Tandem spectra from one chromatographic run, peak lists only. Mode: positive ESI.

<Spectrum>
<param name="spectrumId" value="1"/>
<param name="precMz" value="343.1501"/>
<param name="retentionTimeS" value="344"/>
<mass>343.1526 341.3083 341.2076 277.1722 213.0578 196.0194 181.0731 164.0810 163.0738 123.1085</mass>
<y>46.1 9.3 15.8 11.7 21.5 13.5 9.6 16.6 100.0 9.6</y>
</Spectrum>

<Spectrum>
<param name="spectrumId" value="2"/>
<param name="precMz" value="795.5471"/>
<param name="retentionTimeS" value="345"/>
<mass>795.5440 793.4234 792.5248 791.6064 741.4626 459.1957 394.2644 337.1022 285.1176 149.0983</mass>
<y>100.0 3.2 3.0 3.0 3.6 3.2 3.5 3.3 4.0 3.1</y>
</Spectrum>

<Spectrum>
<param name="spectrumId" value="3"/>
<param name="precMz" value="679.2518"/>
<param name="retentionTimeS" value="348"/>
<mass>677.3431 367.1375 366.1393 365.1355 339.1105 338.1075 337.1051 335.1894</mass>
<y>2.6 2.6 14.0 60.0 3.2 20.7 100.0 3.3</y>
</Spectrum>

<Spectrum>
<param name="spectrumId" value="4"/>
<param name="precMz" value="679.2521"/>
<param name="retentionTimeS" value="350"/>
<mass>366.1392 365.1353 338.1087 337.1052</mass>
<y>13.4 65.1 23.6 100.0</y>
</Spectrum>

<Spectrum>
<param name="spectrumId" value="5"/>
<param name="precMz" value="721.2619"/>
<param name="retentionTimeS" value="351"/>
<mass>719.4269 381.1075 380.2529 380.1132 379.1186 367.1520 366.1384 365.1362 327.1931 163.0739</mass>
<y>4.9 3.8 3.6 13.3 51.8 5.1 23.0 100.0 2.9 17.6</y>
</Spectrum>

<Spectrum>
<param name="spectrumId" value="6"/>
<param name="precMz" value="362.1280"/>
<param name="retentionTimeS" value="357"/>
<mass>362.1288 301.1088 215.0217 164.0788 163.0756 106.0372 105.0336</mass>
<y>11.1 2.9 3.4 14.1 100.0 2.6 23.1</y>
</Spectrum>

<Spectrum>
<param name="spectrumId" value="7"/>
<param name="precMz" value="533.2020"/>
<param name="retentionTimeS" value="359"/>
<mass>504.1427 503.1374 399.1106 363.1309 362.1288 301.1111 215.0241 197.0133 163.0761 105.0332</mass>
<y>4.8 14.7 10.0 11.7 100.0 5.7 5.9 5.2 25.3 14.6</y>
</Spectrum>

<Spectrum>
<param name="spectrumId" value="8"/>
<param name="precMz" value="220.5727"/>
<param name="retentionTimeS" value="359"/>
<mass>218.0727 215.0220 209.0645 209.0273 198.0185 197.0139 178.9995 163.0785 106.0379 105.0335</mass>
<y>25.2 43.2 32.9 8.9 8.3 14.6 21.2 16.5 15.7 100.0</y>
</Spectrum>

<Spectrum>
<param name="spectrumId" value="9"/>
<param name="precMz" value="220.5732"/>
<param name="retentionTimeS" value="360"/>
<mass>218.0716 215.0220 212.9877 209.0653 198.0225 197.0135 179.0029 163.0749 106.0389 105.0329</mass>
<y>29.3 50.3 5.0 28.5 5.9 31.2 14.9 26.1 18.6 100.0</y>
</Spectrum>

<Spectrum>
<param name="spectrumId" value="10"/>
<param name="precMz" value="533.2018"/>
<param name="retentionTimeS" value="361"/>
<mass>521.1481 504.1422 503.1394 399.1114 363.1308 362.1282 215.0231 197.0122 163.0753 105.0333</mass>
<y>6.2 5.4 15.6 9.6 12.4 100.0 4.4 4.2 16.3 9.9</y>
</Spectrum>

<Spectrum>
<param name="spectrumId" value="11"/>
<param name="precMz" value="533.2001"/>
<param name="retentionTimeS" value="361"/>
<mass>521.1481 504.1416 503.1389 399.1129 363.1309 362.1281 301.1123 215.0227 163.0763 105.0330</mass>
<y>13.9 5.2 21.6 12.3 13.7 100.0 7.2 7.9 23.8 11.6</y>
</Spectrum>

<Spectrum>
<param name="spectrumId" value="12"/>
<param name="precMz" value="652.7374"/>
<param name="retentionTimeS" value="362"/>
<mass>651.0732 291.2325 247.2107 177.1127 166.0892 163.0770 133.0862 124.0805 121.0644 89.0589</mass>
<y>35.9 33.9 36.3 53.0 57.4 42.2 100.0 37.0 37.5 54.2</y>
</Spectrum>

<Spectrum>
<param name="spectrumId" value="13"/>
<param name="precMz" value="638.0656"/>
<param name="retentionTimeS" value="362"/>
<mass>451.2298 365.1346 330.7372 221.1390 177.1124 144.0788 133.0872 121.0671 117.0926 89.0612</mass>
<y>37.1 100.0 34.3 46.6 41.8 62.5 79.3 35.4 43.8 84.9</y>
</Spectrum>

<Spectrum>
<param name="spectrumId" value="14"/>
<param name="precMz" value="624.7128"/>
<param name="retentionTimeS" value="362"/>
<mass>623.0496 366.1413 365.1337 291.2320 247.2093 221.1382 177.1116 166.0903 133.0850 89.0587</mass>
<y>23.5 22.8 100.0 12.3 11.3 16.0 12.6 17.6 39.5 29.1</y>
</Spectrum>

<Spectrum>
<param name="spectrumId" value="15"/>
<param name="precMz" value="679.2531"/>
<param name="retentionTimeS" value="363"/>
<mass>367.1371 366.1385 365.1363 338.1069 337.2038 337.1041 133.0872 89.0606</mass>
<y>2.7 21.2 100.0 6.0 2.1 37.0 3.8 3.4</y>
</Spectrum>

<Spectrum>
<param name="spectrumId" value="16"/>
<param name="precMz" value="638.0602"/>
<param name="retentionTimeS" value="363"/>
<mass>638.0610 636.4086 636.0769 365.1354 276.1584 247.2070 177.1098 133.0848 89.0590 85.1028</mass>
<y>69.6 25.7 18.1 100.0 21.1 24.3 44.4 47.7 64.3 17.9</y>
</Spectrum>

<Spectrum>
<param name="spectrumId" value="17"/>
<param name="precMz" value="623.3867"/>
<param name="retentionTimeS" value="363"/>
<mass>623.3795 621.3977 366.1399 365.1361 247.2063 221.1383 177.1127 133.0860 89.0608 87.0452</mass>
<y>34.0 13.9 27.5 100.0 10.2 9.8 10.7 19.8 20.5 11.1</y>
</Spectrum>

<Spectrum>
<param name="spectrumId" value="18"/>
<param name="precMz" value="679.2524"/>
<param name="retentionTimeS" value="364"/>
<mass>367.1370 366.1394 365.1356 338.1083 337.1041</mass>
<y>2.4 20.4 100.0 5.8 29.2</y>
</Spectrum>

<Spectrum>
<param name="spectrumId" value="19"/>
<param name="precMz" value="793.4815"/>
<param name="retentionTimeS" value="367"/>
<mass>793.4766 791.5019 790.9977 790.4655 451.2289 291.2324 177.1114 144.0783 133.0842 89.0598</mass>
<y>100.0 31.1 38.0 5.4 3.8 4.4 6.8 4.0 8.3 7.3</y>
</Spectrum>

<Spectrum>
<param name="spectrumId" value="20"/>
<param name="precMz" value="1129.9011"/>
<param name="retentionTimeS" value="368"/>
<mass>754.6060 753.6031 735.5933 360.2978 359.2946 341.2840 323.2733 195.1372 177.1641 163.1484</mass>
<y>15.1 26.5 5.4 27.1 100.0 13.0 6.1 5.5 4.6 4.5</y>
</Spectrum>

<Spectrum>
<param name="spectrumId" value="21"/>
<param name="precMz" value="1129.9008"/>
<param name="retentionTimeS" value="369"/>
<mass>754.6076 753.6038 735.5917 360.2977 359.2947 341.2850 323.2703 249.1839 195.1381 163.1493</mass>
<y>14.4 27.8 6.1 29.9 100.0 13.0 5.0 4.6 5.1 5.5</y>
</Spectrum>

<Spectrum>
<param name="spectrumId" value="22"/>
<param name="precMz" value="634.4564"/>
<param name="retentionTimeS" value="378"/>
<mass>634.4475 617.4106 338.1087 337.1053 319.2275 291.2370 247.2117 133.0872 121.0667 89.0616</mass>
<y>35.3 9.7 27.4 100.0 9.2 7.0 8.5 7.4 8.6 15.5</y>
</Spectrum>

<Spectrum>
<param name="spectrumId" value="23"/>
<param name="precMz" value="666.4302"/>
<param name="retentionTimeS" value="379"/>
<mass>666.4344 664.4670 664.4001 663.9478 663.4629 338.1112 337.0997 184.0737 133.0914 89.0590</mass>
<y>100.0 21.6 6.0 6.6 75.0 7.7 23.7 89.0 6.0 8.3</y>
</Spectrum>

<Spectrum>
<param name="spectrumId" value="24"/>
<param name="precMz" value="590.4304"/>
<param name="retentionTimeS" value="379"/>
<mass>590.4269 587.3893 574.4077 573.4062 319.2173 247.2038 177.1132 165.0931 133.0880 121.0643</mass>
<y>100.0 14.8 17.9 37.9 17.4 15.7 14.8 14.1 36.7 15.5</y>
</Spectrum>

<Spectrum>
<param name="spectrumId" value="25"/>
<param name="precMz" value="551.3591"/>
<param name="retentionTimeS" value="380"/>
<mass>551.3548 549.3342 548.8270 531.1356 466.2484 461.2763 274.1841 232.1298 133.0879 113.0669</mass>
<y>100.0 3.8 1.6 2.3 4.1 2.3 1.6 2.2 6.3 1.7</y>
</Spectrum>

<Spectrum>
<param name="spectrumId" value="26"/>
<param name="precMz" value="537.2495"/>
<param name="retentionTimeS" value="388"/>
<mass>537.2489 479.2346 478.2359 477.2257 463.2154 419.2224 418.2143 406.2099 405.2043 404.1997</mass>
<y>100.0 4.8 13.6 3.9 4.0 10.0 3.5 4.0 5.9 5.0</y>
</Spectrum>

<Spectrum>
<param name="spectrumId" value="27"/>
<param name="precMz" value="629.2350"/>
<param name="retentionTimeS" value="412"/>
<mass>629.2355 508.1946 507.2034 410.1288 409.1250 338.1134 337.1078 261.1091 163.0758 133.0862</mass>
<y>100.0 4.0 9.6 6.4 30.5 6.9 3.4 25.6 4.8 4.0</y>
</Spectrum>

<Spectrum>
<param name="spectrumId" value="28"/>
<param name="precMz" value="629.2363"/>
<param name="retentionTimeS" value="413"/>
<mass>629.2356 627.4346 611.4778 507.2027 410.1272 409.1243 371.2335 261.1095 149.0633 89.0583</mass>
<y>100.0 3.7 2.7 9.7 7.0 12.2 2.8 18.9 2.8 5.1</y>
</Spectrum>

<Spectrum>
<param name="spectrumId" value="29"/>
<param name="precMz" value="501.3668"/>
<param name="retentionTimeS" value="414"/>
<mass>499.3776 499.3343 498.3600 369.1441 352.0991 330.2191 279.1704 177.1292 167.0986 109.1063</mass>
<y>100.0 15.9 16.5 5.6 6.1 5.8 6.1 5.6 5.6 6.7</y>
</Spectrum>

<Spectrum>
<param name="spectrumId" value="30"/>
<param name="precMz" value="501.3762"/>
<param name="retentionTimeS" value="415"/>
<mass>501.3765 499.3801 335.7240 289.2121 247.1400 193.1964 147.1165 117.0946 115.0724 110.0774</mass>
<y>100.0 26.0 2.1 2.5 3.0 2.2 2.4 2.0 2.5 2.7</y>
</Spectrum>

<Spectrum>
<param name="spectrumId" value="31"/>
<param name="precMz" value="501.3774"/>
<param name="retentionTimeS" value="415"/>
<mass>501.3749 499.3706 499.3007 498.3531 395.2275 362.2430 334.7472 233.1897 210.1169 175.1331</mass>
<y>100.0 15.0 2.2 3.1 3.7 2.3 2.3 2.6 2.1 2.2</y>
</Spectrum>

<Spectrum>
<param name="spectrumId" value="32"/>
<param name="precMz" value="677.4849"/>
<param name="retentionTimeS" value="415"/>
<mass>677.4807 675.4374 366.1388 365.2333 365.1350 338.1078 337.1090 337.0693 243.1028 121.1018</mass>
<y>100.0 1.8 4.5 2.0 28.8 2.7 15.8 2.9 2.0 1.8</y>
</Spectrum>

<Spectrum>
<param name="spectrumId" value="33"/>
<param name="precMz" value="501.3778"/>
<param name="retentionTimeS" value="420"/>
<mass>501.3773 499.3769 488.8341 488.7481 465.3214 419.2356 334.1848 313.2195 276.1591 121.0259</mass>
<y>100.0 18.5 1.2 1.4 1.4 1.0 1.0 1.0 1.2 1.4</y>
</Spectrum>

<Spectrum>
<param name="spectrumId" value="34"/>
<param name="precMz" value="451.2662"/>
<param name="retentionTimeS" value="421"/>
<mass>451.2722 436.3736 435.3708 401.2111 379.2344 339.1815 199.1047 177.1124 145.1058 127.0325</mass>
<y>100.0 10.9 27.8 6.0 6.5 6.9 7.1 6.7 8.4 6.0</y>
</Spectrum>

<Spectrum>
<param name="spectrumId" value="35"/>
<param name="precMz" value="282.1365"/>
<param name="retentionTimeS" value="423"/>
<mass>282.1375 264.1277 259.1325 253.1283 252.1275 243.1228 241.1236 229.1228 222.1153 207.0931</mass>
<y>37.0 19.2 11.3 11.1 100.0 19.8 23.3 22.1 23.3 11.0</y>
</Spectrum>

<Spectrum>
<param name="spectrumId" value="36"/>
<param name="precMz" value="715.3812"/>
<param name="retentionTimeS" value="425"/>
<mass>615.4244 600.4532 402.2736 401.2709 339.1088 338.1131 337.1048</mass>
<y>2.8 2.2 7.3 15.4 7.2 13.1 100.0</y>
</Spectrum>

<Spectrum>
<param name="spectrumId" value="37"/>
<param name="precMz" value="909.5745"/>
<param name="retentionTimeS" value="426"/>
<mass>909.5787 907.5414 906.6357 864.5628 863.5768 816.1838 597.2856 465.1675 341.0946 87.0424</mass>
<y>100.0 14.9 21.3 9.9 18.5 9.4 9.1 9.6 12.4 14.9</y>
</Spectrum>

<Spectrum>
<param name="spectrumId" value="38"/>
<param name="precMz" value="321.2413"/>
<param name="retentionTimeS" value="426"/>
<mass>321.2425 319.2339 277.2148 215.0800 187.1157 185.1275 182.9913 145.0853 135.1169 123.1214</mass>
<y>100.0 6.2 12.6 5.2 6.2 5.4 6.2 6.2 5.8 5.2</y>
</Spectrum>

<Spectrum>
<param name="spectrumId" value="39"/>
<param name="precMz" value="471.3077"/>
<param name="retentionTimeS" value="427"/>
<mass>471.3079 411.3298 353.2662 311.2911 291.1989 251.0446 183.1153 143.1152 109.1015 99.0449</mass>
<y>100.0 5.9 4.8 4.9 4.5 8.6 5.6 4.9 6.2 7.3</y>
</Spectrum>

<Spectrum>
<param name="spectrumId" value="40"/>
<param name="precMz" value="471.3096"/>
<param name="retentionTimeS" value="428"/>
<mass>411.3165 363.1694 353.2376 307.1082 251.0434 248.2059 227.1259 189.0488 161.1327 139.1063</mass>
<y>62.3 100.0 68.9 62.3 73.8 80.3 80.3 70.5 86.9 68.9</y>
</Spectrum>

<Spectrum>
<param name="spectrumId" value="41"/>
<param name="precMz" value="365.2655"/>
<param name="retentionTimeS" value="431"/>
<mass>365.2656 363.2841 344.1112 340.7486 305.2497 287.2776 151.0969 121.0985 91.0537 85.0988</mass>
<y>100.0 5.0 3.3 2.9 3.8 3.3 7.6 4.4 4.0 2.8</y>
</Spectrum>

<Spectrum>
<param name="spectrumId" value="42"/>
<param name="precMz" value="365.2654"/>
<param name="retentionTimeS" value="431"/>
<mass>365.2639 356.2025 347.3199 337.2243 305.2883 305.2472 243.1036 142.1629 107.0801 83.0122</mass>
<y>100.0 5.0 7.2 4.3 4.3 4.4 4.9 4.2 4.0 3.9</y>
</Spectrum>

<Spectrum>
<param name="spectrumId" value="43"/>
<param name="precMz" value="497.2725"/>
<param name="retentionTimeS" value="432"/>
<mass>497.2721 495.3351 495.2544 494.3590 441.2131 393.1856 385.1386 329.0856 155.0111 142.9462</mass>
<y>100.0 11.6 20.9 4.5 19.7 4.6 4.4 4.5 11.1 4.6</y>
</Spectrum>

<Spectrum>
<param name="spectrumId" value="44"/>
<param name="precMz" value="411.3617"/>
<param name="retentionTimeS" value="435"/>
<mass>411.3596 395.3708 393.3494 297.2572 245.2245 229.1909 203.1764 175.1474 159.1153 133.0982</mass>
<y>100.0 22.0 20.0 16.3 15.2 15.8 17.2 20.8 17.5 17.2</y>
</Spectrum>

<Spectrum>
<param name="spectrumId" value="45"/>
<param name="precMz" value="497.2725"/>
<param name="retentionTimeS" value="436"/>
<mass>497.2750 495.3553 495.2969 495.2574 494.5670 441.2135 385.1456 155.0081 142.9492 89.0603</mass>
<y>100.0 4.4 4.5 6.9 3.0 14.1 3.1 3.5 5.4 3.5</y>
</Spectrum>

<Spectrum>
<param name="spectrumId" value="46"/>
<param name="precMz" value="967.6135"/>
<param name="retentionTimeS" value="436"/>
<mass>967.6201 965.6407 964.6520 963.6634 922.6337 921.6165 651.4916 615.4225 591.3401 573.2865</mass>
<y>100.0 5.5 5.1 14.1 9.8 13.0 4.4 5.1 4.7 4.5</y>
</Spectrum>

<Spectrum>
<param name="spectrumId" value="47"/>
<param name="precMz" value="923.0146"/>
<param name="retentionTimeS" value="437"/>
<mass>923.0132 790.9911 789.9913 677.9794 565.9642 545.9588 453.9493 321.9304 250.9118 247.9331</mass>
<y>100.0 8.7 52.6 37.8 14.8 7.0 9.4 11.7 6.8 10.7</y>
</Spectrum>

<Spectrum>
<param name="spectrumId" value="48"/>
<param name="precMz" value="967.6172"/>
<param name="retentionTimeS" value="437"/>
<mass>967.6194 965.6556 963.6382 922.6156 921.6235 615.4249 601.3094 591.3256 465.4789 87.0419</mass>
<y>100.0 6.9 6.5 10.4 9.8 8.4 6.5 6.7 5.3 5.7</y>
</Spectrum>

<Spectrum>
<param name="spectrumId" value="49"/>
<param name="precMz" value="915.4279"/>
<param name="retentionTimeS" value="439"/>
<mass>789.9879 677.9789 603.3187 602.3145 601.3118 601.2411 565.9625 321.9323 315.0968 179.0675</mass>
<y>10.2 10.4 5.4 34.3 100.0 3.9 5.0 4.1 9.0 4.1</y>
</Spectrum>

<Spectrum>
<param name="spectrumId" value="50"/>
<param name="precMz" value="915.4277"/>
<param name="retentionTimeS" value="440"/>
<mass>789.9896 677.9780 603.3184 602.3154 601.3126 565.9630 545.2547 315.1013 247.9321 179.0688</mass>
<y>14.8 9.3 9.1 32.7 100.0 5.3 5.3 8.2 5.4 3.8</y>
</Spectrum>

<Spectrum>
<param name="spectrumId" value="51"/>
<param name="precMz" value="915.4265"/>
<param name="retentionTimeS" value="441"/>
<mass>789.9905 677.9772 603.3162 602.3164 601.3119 545.2489 499.2433 315.0959 259.0340 250.9124</mass>
<y>10.1 8.1 6.6 34.3 100.0 4.0 4.5 7.6 6.2 4.5</y>
</Spectrum>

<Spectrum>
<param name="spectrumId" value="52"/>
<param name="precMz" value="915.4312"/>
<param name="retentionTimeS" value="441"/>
<mass>789.9848 677.9741 603.3147 602.3149 601.3110 565.9656 321.9288 315.0973 247.9319 179.0643</mass>
<y>18.4 15.7 6.6 32.0 100.0 7.1 6.1 13.6 10.9 5.5</y>
</Spectrum>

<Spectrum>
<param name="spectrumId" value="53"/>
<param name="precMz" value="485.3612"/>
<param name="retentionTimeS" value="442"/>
<mass>485.3589 483.3891 483.3415 482.3663 429.3653 396.2458 337.0609 321.1334 258.7826 143.1093</mass>
<y>100.0 5.7 1.7 3.9 1.4 1.2 1.4 1.2 1.5 1.4</y>
</Spectrum>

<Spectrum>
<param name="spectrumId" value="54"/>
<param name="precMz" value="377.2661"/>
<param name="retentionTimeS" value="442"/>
<mass>377.2699 375.2896 318.2615 195.1228 195.0992 179.0925 155.0156 125.0975 125.0210 98.9841</mass>
<y>100.0 12.1 7.7 11.0 7.4 9.0 10.7 7.9 11.5 8.2</y>
</Spectrum>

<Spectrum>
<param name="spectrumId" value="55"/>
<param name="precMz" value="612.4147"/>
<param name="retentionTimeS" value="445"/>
<mass>612.4169 610.4356 609.3922 337.1092 244.1668 215.1469 175.1316 151.1233 117.0919 101.0995</mass>
<y>100.0 10.7 9.0 9.4 6.5 7.3 5.9 6.1 6.1 5.7</y>
</Spectrum>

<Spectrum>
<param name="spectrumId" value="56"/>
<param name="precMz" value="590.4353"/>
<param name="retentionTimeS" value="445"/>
<mass>588.5620 533.2596 461.2346 448.2205 379.2140 233.1754 204.1520 176.1403 175.1302 117.0906</mass>
<y>36.4 30.6 37.0 32.9 34.1 40.4 32.4 46.8 100.0 41.0</y>
</Spectrum>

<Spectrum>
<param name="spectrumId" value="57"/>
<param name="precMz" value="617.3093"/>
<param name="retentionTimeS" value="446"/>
<mass>617.3046 614.4158 613.9136 481.2461 474.3552 389.1274 351.1429 337.1075 270.1360 269.1406</mass>
<y>100.0 11.1 5.7 9.2 5.6 6.6 7.6 7.0 7.3 11.9</y>
</Spectrum>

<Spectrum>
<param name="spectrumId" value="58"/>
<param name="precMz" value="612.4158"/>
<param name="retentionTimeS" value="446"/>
<mass>612.4143 609.4791 601.9287 595.3200 475.8279 439.3477 273.1880 269.1354 117.0914 115.0743</mass>
<y>100.0 4.2 4.1 5.3 3.1 3.7 4.2 3.4 6.2 3.5</y>
</Spectrum>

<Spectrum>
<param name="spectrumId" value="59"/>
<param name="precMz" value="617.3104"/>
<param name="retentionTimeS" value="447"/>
<mass>617.3050 615.4158 613.4408 599.4368 561.2601 333.0940 331.0951 315.1064 269.1371 204.1506</mass>
<y>100.0 27.0 14.7 18.8 15.0 14.7 26.6 25.6 33.1 11.6</y>
</Spectrum>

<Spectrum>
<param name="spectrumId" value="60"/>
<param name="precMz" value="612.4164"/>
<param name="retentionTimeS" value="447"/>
<mass>612.4169 609.3807 609.3229 601.9169 273.1906 265.1220 244.1635 186.1232 175.1309 81.0335</mass>
<y>100.0 6.8 8.3 5.7 5.6 4.8 10.4 6.9 4.4 7.2</y>
</Spectrum>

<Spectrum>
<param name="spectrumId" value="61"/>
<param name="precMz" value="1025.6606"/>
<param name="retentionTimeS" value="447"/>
<mass>1025.6646 1021.7256 1020.7261 981.6387 726.1056 420.0638 378.2167 326.2006 164.9277 87.0427</mass>
<y>100.0 8.6 4.8 4.1 3.9 4.0 5.0 3.9 3.9 12.5</y>
</Spectrum>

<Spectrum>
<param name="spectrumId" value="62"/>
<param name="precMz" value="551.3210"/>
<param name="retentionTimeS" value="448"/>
<mass>551.3187 549.3058 479.2682 477.2437 449.2534 337.1035 243.1495 209.0316 194.1248 155.1053</mass>
<y>100.0 23.1 2.8 11.0 5.0 4.0 2.1 2.1 2.3 2.5</y>
</Spectrum>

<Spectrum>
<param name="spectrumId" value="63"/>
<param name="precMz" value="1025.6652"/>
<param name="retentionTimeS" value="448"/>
<mass>1025.6614 1022.7119 1021.7239 980.6663 979.6452 541.4011 499.3769 378.8419 365.1352 87.0431</mass>
<y>100.0 13.3 7.3 5.2 11.0 4.8 7.3 5.1 8.1 18.4</y>
</Spectrum>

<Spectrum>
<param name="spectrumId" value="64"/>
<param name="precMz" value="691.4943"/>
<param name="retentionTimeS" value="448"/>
<mass>691.4950 689.4964 689.4453 688.4836 685.4418 489.7027 411.2128 365.1328 337.1033 245.1485</mass>
<y>100.0 13.7 11.9 8.6 7.1 7.7 6.6 13.1 23.9 6.3</y>
</Spectrum>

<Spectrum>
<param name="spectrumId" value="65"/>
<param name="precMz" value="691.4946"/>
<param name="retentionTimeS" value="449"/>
<mass>691.4843 689.4818 685.4506 379.2868 338.1108 337.1059 335.2149 291.2440 195.1007 161.0999</mass>
<y>100.0 11.2 13.0 11.0 12.8 87.9 9.6 8.9 8.7 8.5</y>
</Spectrum>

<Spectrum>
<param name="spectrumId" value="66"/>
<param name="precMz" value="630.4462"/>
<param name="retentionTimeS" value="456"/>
<mass>628.3779 627.3431 619.9050 619.3877 331.2151 314.2026 215.1505 186.1267 175.1355 117.0911</mass>
<y>26.3 25.4 26.7 29.3 23.7 33.6 28.9 50.5 59.9 100.0</y>
</Spectrum>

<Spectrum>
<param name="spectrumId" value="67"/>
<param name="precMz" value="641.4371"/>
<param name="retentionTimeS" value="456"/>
<mass>641.4352 639.4555 638.9551 631.4518 630.4473 325.1996 302.2092 273.1872 186.1235 117.0917</mass>
<y>100.0 10.1 6.4 9.3 6.3 9.2 5.7 9.4 10.7 6.4</y>
</Spectrum>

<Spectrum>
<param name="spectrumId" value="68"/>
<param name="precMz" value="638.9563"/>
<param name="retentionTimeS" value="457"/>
<mass>637.4294 637.3860 637.3511 429.2666 337.0945 309.2860 186.1226 175.1317 117.0921 101.0957</mass>
<y>56.3 35.5 34.1 51.1 40.7 31.1 55.6 50.4 100.0 40.0</y>
</Spectrum>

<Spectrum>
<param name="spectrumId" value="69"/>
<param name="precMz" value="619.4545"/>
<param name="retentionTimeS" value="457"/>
<mass>617.4394 401.2890 337.1146 317.1732 262.1916 234.1888 233.1747 175.1298 117.0907 115.0788</mass>
<y>50.0 24.4 24.4 28.2 21.8 23.9 64.9 59.8 100.0 38.4</y>
</Spectrum>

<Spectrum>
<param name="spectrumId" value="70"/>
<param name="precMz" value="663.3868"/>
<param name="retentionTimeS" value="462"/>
<mass>663.3873 661.4569 661.3892 661.3439 401.2894 350.2760 349.2738 338.1079 337.1043 309.2854</mass>
<y>13.5 6.2 2.8 4.3 4.9 5.3 16.1 29.8 100.0 3.5</y>
</Spectrum>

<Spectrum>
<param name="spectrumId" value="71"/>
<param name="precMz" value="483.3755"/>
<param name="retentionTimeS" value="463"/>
<mass>483.3811 481.3625 481.2619 480.4298 228.1089 227.1025 125.0970 109.1008 83.0864 81.0707</mass>
<y>100.0 23.3 2.8 3.2 4.1 7.3 5.4 3.8 3.0 5.1</y>
</Spectrum>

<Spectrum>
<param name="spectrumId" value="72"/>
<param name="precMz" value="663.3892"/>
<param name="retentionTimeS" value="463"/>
<mass>663.3887 661.3497 660.8879 401.2881 350.2699 338.1061 337.1044 323.0827 310.2836 203.0245</mass>
<y>42.2 6.2 5.4 9.8 8.9 31.6 100.0 7.6 5.4 7.6</y>
</Spectrum>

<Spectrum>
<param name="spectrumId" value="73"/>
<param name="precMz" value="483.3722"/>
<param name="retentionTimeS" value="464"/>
<mass>481.3615 481.2606 445.3110 417.8239 320.7317 221.1292 213.0883 202.8769 123.1205 97.0994</mass>
<y>100.0 26.5 15.2 13.9 14.3 12.6 14.3 13.9 11.7 13.9</y>
</Spectrum>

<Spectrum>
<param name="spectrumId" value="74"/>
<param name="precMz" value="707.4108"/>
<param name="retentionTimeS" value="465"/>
<mass>705.3750 445.3206 395.2918 393.3006 367.1176 365.1360 339.2545 339.1118 338.1075 337.1047</mass>
<y>3.6 2.4 2.3 5.3 2.6 8.3 2.6 3.1 18.2 100.0</y>
</Spectrum>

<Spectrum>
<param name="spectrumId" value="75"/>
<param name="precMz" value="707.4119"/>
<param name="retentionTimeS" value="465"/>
<mass>707.4096 705.3810 445.3126 401.2850 393.2864 367.1129 366.1434 365.1363 338.1120 337.1043</mass>
<y>32.4 16.5 10.5 14.9 6.3 6.1 8.3 26.6 14.3 100.0</y>
</Spectrum>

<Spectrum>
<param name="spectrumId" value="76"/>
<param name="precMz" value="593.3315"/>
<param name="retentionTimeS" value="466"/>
<mass>593.3326 591.4649 591.3125 590.4935 590.2512 463.1869 337.1020 278.2148 115.0781 87.0444</mass>
<y>100.0 13.6 8.3 7.4 9.8 7.6 7.6 6.6 9.0 6.6</y>
</Spectrum>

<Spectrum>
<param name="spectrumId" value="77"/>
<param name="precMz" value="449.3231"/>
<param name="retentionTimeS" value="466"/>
<mass>449.3274 447.3992 429.3304 415.2825 262.9145 216.1441 183.0393 139.0314 113.1329 85.0288</mass>
<y>100.0 9.7 11.0 11.3 6.9 6.9 11.3 13.5 8.6 8.3</y>
</Spectrum>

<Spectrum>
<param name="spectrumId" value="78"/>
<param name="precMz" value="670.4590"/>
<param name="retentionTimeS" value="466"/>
<mass>670.4562 668.5145 667.9752 667.8875 667.5137 667.4582 330.7115 311.2955 258.0125 117.0857</mass>
<y>100.0 27.1 30.7 11.3 28.6 11.8 9.5 10.5 9.5 13.7</y>
</Spectrum>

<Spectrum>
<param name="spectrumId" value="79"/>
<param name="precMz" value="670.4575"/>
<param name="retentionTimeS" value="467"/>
<mass>670.4582 668.4789 667.9843 667.5182 667.4402 522.8462 302.2067 186.1234 143.1327 117.0890</mass>
<y>100.0 6.3 13.8 15.7 4.1 4.1 4.0 8.2 4.2 7.6</y>
</Spectrum>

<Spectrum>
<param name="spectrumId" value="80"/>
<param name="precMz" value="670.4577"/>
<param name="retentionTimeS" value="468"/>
<mass>670.4554 668.4781 667.9814 667.5153 660.4860 244.1670 186.1279 175.1310 117.0905 81.0318</mass>
<y>100.0 5.1 8.4 10.6 5.7 12.2 8.6 8.3 10.0 6.7</y>
</Spectrum>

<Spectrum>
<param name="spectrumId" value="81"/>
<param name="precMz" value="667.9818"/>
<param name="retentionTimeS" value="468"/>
<mass>667.9783 666.4492 666.4171 665.4355 311.2886 273.1875 215.1503 186.1268 117.0937 81.0298</mass>
<y>86.2 46.8 30.7 100.0 36.7 27.5 39.0 26.6 35.8 26.1</y>
</Spectrum>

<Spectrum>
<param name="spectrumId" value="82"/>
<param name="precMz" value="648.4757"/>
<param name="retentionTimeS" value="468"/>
<mass>641.4215 338.1092 337.1061 337.0663 233.1730 204.1505 175.1349 146.1121 117.0875 99.0796</mass>
<y>5.1 12.1 100.0 5.8 4.7 7.8 18.4 8.9 8.3 6.9</y>
</Spectrum>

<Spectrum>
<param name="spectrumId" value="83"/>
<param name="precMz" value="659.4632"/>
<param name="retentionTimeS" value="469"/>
<mass>313.1967 244.1654 233.1743 215.1455 187.1294 186.1236 175.1333 117.0904 99.0785 81.0309</mass>
<y>13.9 27.6 40.0 47.9 13.3 45.5 40.7 100.0 20.7 28.0</y>
</Spectrum>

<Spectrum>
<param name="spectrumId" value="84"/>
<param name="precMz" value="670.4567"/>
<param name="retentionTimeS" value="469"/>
<mass>670.4577 668.5097 667.5135 667.4601 663.4233 499.1901 273.1875 244.1665 175.1266 117.0895</mass>
<y>100.0 6.4 5.1 3.5 2.8 3.2 4.2 3.9 7.2 9.2</y>
</Spectrum>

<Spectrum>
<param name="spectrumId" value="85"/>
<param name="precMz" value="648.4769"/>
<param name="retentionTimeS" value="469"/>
<mass>646.4960 645.3920 338.1069 337.1057 291.2155 233.1738 204.1537 195.1533 175.1363 117.0893</mass>
<y>4.3 5.1 11.3 100.0 6.7 6.0 13.9 4.1 17.9 30.8</y>
</Spectrum>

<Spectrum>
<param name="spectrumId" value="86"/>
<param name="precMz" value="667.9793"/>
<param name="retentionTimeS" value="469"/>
<mass>667.9805 666.4333 665.4434 659.9634 401.2955 291.2217 233.1798 215.1442 175.1328 117.0917</mass>
<y>100.0 58.1 83.8 35.3 24.5 25.7 42.7 39.8 55.6 73.0</y>
</Spectrum>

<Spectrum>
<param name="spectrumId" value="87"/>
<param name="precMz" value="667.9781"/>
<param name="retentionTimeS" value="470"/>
<mass>667.9874 666.4279 665.4327 313.1988 311.2970 302.2122 233.1797 215.1458 175.1322 117.0904</mass>
<y>72.8 100.0 86.7 30.2 32.8 60.0 44.6 68.7 37.9 59.5</y>
</Spectrum>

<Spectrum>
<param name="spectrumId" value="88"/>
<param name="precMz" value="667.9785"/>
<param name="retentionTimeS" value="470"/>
<mass>667.9725 666.4418 665.4286 331.2174 302.2070 244.1679 233.1772 186.1239 175.1352 117.0931</mass>
<y>66.5 53.4 100.0 28.9 32.2 25.6 28.1 43.6 40.9 57.8</y>
</Spectrum>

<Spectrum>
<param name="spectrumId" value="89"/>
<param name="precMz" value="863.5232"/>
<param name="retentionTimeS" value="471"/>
<mass>863.5242 861.8711 860.5861 542.5148 459.1144 415.1841 401.2804 357.2562 349.4000 85.0991</mass>
<y>100.0 2.6 3.8 2.7 2.6 2.9 5.5 2.8 3.3 4.0</y>
</Spectrum>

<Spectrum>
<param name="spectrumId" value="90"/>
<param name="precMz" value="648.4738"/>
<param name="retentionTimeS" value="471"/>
<mass>645.4935 338.1031 337.1070 291.2241 233.1740 204.1579 195.1506 175.1324 117.0921 108.0853</mass>
<y>6.8 7.4 100.0 5.5 11.2 8.3 5.4 14.5 16.1 13.2</y>
</Spectrum>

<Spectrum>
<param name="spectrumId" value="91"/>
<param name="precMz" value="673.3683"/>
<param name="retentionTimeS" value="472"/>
<mass>673.3654 671.4617 670.9619 670.8951 670.4584 669.9565 603.4109 407.2022 365.1344 101.0694</mass>
<y>65.0 55.9 72.9 8.0 100.0 10.9 7.7 13.0 7.1 8.6</y>
</Spectrum>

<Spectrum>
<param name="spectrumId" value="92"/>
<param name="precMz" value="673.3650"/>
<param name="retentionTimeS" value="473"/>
<mass>673.3679 671.4592 670.9600 670.4572 670.4005 669.9575 669.9272 431.1169 407.2024 191.1855</mass>
<y>50.9 57.7 70.0 100.0 10.0 11.4 11.4 7.4 19.3 7.6</y>
</Spectrum>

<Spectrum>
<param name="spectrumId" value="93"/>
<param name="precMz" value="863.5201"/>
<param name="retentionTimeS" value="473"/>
<mass>863.5246 861.5850 859.6323 797.4365 723.3975 445.3234 357.2809 337.1007 239.1656 224.1760</mass>
<y>100.0 4.8 3.5 3.1 3.3 3.0 3.9 3.4 4.1 3.4</y>
</Spectrum>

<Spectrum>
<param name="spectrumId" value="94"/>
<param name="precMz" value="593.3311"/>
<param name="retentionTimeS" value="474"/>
<mass>593.3301 591.4741 591.4098 591.3696 539.2834 538.2798 479.3104 159.1058 149.0588 89.0600</mass>
<y>100.0 14.1 23.0 14.1 11.9 14.9 10.8 10.8 10.0 10.6</y>
</Spectrum>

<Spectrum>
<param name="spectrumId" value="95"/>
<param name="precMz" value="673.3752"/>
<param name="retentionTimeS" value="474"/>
<mass>671.4510 670.9614 670.4661 670.3983 669.9512 669.8758 669.4391 663.4222 604.1710 407.2047</mass>
<y>21.5 95.9 100.0 17.4 50.7 10.1 19.8 11.1 10.4 24.2</y>
</Spectrum>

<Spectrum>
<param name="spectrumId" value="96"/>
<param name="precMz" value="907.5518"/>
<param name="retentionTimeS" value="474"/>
<mass>907.5449 596.3436 595.3441 593.3307 445.3939 445.3233 413.7681 261.1097 152.1196 87.0261</mass>
<y>100.0 6.0 3.3 4.3 4.1 5.4 3.2 3.2 3.1 3.2</y>
</Spectrum>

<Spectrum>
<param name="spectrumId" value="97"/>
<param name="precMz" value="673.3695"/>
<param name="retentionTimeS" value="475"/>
<mass>673.3647 671.4545 670.9532 670.8875 670.4561 670.4023 669.9519 408.2216 365.1359 337.1087</mass>
<y>100.0 19.9 93.4 18.5 98.8 21.1 68.5 26.3 13.6 25.1</y>
</Spectrum>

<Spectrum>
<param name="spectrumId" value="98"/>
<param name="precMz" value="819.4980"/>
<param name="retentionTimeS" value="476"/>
<mass>819.4971 817.5736 816.5647 656.5107 460.2067 455.3138 389.1654 365.1454 321.1734 230.2166</mass>
<y>100.0 8.4 3.4 4.4 3.5 3.4 3.6 6.4 3.9 4.8</y>
</Spectrum>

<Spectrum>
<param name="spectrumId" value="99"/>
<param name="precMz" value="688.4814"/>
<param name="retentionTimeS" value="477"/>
<mass>688.4863 685.4700 487.3291 291.2204 273.1903 262.9278 233.1763 175.1312 169.0310 117.0915</mass>
<y>100.0 56.3 50.5 100.0 44.6 38.8 49.5 71.8 40.8 48.5</y>
</Spectrum>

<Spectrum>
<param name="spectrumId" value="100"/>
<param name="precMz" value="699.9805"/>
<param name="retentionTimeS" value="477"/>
<mass>699.9820 698.0106 697.5084 696.9920 688.9976 540.4659 337.1051 306.2772 215.1448 117.0891</mass>
<y>100.0 15.6 20.1 14.0 6.5 8.7 10.7 6.3 6.4 13.3</y>
</Spectrum>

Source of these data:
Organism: Homo sapiens
Acquired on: maXis
Preparation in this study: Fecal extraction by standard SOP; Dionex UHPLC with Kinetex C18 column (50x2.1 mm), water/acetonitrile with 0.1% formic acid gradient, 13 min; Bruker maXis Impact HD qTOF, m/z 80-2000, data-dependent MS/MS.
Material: feces
Study: Danone fermentation study
MassIVE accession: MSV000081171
